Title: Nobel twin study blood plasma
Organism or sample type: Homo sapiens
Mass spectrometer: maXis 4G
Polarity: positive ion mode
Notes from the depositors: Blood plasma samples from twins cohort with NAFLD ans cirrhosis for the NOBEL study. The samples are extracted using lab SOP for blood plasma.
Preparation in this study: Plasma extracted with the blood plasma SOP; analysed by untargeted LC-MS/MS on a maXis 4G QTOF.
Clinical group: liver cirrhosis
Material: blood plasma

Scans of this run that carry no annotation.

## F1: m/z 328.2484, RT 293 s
#m/z	Abund
85.030	0.11
112.087	0.06
130.085	0.05
148.065	0.05
160.029	0.05
167.142	0.05
173.135	0.06
178.074	0.05
180.139	0.04
190.089	0.04
191.107	0.03
211.132	0.04
214.010	0.05
226.016	0.05
226.967	0.05
227.104	0.06
265.162	0.04
269.172	0.11
284.946	0.04
286.213	0.04
318.711	0.05
319.158	0.08
328.252	1.00

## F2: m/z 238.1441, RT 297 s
#m/z	Abund
119.089	0.10
120.085	0.06
121.066	0.04
134.987	0.05
136.111	0.10
164.080	0.06
178.121	0.96
179.122	0.12
193.922	0.04
194.100	0.05
209.109	0.06
220.096	0.04
221.159	0.06
238.147	1.00

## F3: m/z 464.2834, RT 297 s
#m/z	Abund
121.102	0.09
123.085	0.07
126.020	0.15
130.080	0.07
131.088	0.11
135.054	0.07
149.131	0.07
161.131	0.17
195.103	0.07
206.092	0.09
207.979	0.09
208.061	0.11
211.151	0.10
215.178	0.07
217.195	0.08
223.069	0.08
238.152	0.07
275.156	0.08
311.252	0.07
320.985	0.09
322.267	0.07
339.241	0.07
340.286	0.12
369.190	0.08
405.141	0.07
442.235	0.09
462.248	0.09
464.285	1.00

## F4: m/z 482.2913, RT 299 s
#m/z	Abund
80.948	0.14
89.063	0.17
112.075	0.13
126.021	0.68
140.069	0.15
147.112	0.14
149.129	0.13
165.080	0.13
182.012	0.13
187.152	0.13
190.032	0.23
217.034	0.17
236.956	0.17
248.869	0.14
250.072	0.15
288.085	0.18
290.974	0.15
295.051	0.20
295.158	0.19
296.061	0.15
301.065	0.15
346.188	0.14
412.923	0.13
443.656	0.20
459.984	0.14
463.753	0.14
464.285	1.00
465.275	0.18

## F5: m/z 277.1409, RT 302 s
#m/z	Abund
81.057	0.03
129.073	0.07
134.097	0.09
141.125	0.05
158.072	0.06
166.902	0.09
173.128	0.05
183.031	0.05
185.095	0.05
201.047	0.04
211.980	0.07
217.885	0.07
219.052	0.07
223.097	0.06
233.009	0.05
259.085	0.07
273.203	0.06
275.056	0.11
277.143	1.00

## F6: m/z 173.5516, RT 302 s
#m/z	Abund
92.939	0.10
97.062	0.11
110.976	0.07
112.075	0.05
112.985	0.08
115.052	0.34
131.951	0.12
140.048	0.13
150.016	0.11
157.095	0.11
158.028	0.12
158.071	1.00
162.043	0.38
170.073	0.12

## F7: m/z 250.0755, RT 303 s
#m/z	Abund
135.081	0.13
145.083	0.13
162.049	0.15
170.072	0.32
171.076	0.14
183.080	0.12
185.095	1.00
194.183	0.20
195.067	0.08
208.857	0.16
213.026	0.13
215.127	0.10
250.074	0.84

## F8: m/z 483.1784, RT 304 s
#m/z	Abund
91.050	0.10
93.067	0.22
133.087	0.15
155.061	0.13
171.112	0.11
184.133	0.15
197.953	0.12
209.025	0.12
215.066	0.10
250.008	0.11
253.085	1.00
254.085	0.15
301.153	0.10
307.301	0.16
312.118	0.10
327.211	0.09
329.057	0.10
339.934	0.11
346.119	0.10
363.316	0.15
425.289	0.10
433.277	0.11
436.985	0.10
450.709	0.12
461.033	0.09
464.248	0.10
467.279	0.12
481.215	0.19

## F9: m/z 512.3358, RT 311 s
#m/z	Abund
84.961	0.06
86.094	0.07
101.004	0.05
104.105	0.47
124.997	0.20
161.111	0.05
166.064	0.07
184.073	0.90
201.170	0.06
281.055	0.04
313.130	0.04
315.135	0.08
317.215	0.05
336.228	0.06
343.129	0.05
344.943	0.05
371.256	0.06
398.923	0.05
425.960	0.06
446.375	0.04
452.188	0.04
463.568	0.06
471.957	0.07
494.326	0.09
495.344	0.12
508.930	0.05
510.263	0.04
512.338	1.00

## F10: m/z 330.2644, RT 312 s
#m/z	Abund
85.024	0.28
90.056	0.13
104.107	0.20
113.060	0.11
151.111	0.13
203.108	0.15
207.130	0.05
210.769	0.14
233.158	0.14
240.101	0.10
250.806	0.14
251.168	0.14
251.891	0.12
255.033	0.17
258.908	0.11
271.210	0.17
284.919	0.08
285.023	0.08
289.945	0.10
305.935	0.07
313.149	0.10
328.107	0.09
330.261	1.00

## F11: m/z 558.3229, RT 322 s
#m/z	Abund
104.104	0.27
125.000	0.16
148.035	0.07
149.030	0.10
177.086	0.08
184.041	0.11
184.073	1.00
185.074	0.20
202.045	0.10
224.975	0.07
228.109	0.08
235.144	0.12
299.889	0.09
306.931	0.08
325.102	0.08
369.000	0.08
403.065	0.09
405.166	0.08
483.980	0.08
507.506	0.11
519.304	0.09
524.332	0.09
540.305	0.51
541.318	0.15
542.336	0.10
542.968	0.09
545.218	0.10
549.854	0.12

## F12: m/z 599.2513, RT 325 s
#m/z	Abund
133.087	0.25
184.072	0.29
199.084	0.29
209.144	0.20
213.086	0.16
225.100	0.16
242.103	0.15
255.098	0.19
271.115	0.15
277.142	0.21
285.127	0.42
297.126	0.28
303.129	0.27
313.116	0.20
315.149	0.16
324.075	0.18
367.186	0.15
378.820	0.15
393.218	0.15
421.308	0.16
431.008	0.22
438.304	0.30
481.234	0.17
484.859	0.16
539.260	0.15
543.287	0.20
581.256	0.30
599.259	1.00
